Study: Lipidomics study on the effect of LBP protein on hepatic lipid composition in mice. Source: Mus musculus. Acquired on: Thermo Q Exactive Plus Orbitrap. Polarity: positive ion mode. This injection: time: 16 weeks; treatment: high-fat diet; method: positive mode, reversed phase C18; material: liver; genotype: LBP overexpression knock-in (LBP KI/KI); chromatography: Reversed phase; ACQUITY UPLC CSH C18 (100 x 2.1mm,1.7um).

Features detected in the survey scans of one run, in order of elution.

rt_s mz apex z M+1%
590 655.5700 3.8e5 - -
590 816.5944 3.8e5 - -
590 239.2016 9.6e4 - -
590 879.4984 9.5e4 1 79
590 476.3604 6.8e4 - -
590 573.9029 6.0e4 - -
592 794.5705 1.3e6 1 48
592 932.6264 6.5e5 1 67
592 915.6002 1.9e5 - -
592 526.4338 1.7e5 - -
592 327.2180 9.2e4 - -
592 344.2439 7.9e4 - -
593 832.5879 1.6e6 1 45
593 629.5542 1.5e6 1 55
593 911.5670 1.1e6 1 50
593 889.5848 6.6e5 1 63
593 933.5487 3.3e5 - -
593 892.6585 3.1e5 - -
593 656.5279 2.5e5 1 47
593 900.5743 2.0e5 - -
593 383.3185 1.4e5 - -
593 341.2336 1.4e5 - -
593 341.2701 1.4e5 - -
593 577.5221 1.3e5 - -
593 927.5331 1.2e5 - -
593 209.1182 1.2e5 - -
593 239.1652 1.1e5 - -
593 532.3871 1.1e5 - -
593 241.2172 1.1e5 - -
593 227.1652 9.5e4 - -
593 385.3383 9.3e4 - -
593 551.5061 7.8e4 - -
595 208.8985 1.4e6 - -
595 1690.1839 1.2e6 1 129
595 208.6541 1.1e6 2 19
595 1668.2007 8.4e5 1 114
595 914.5444 7.7e5 1 57
595 436.7794 7.4e5 2 40
595 918.5574 6.7e5 1 55
595 893.6541 6.7e5 1 48
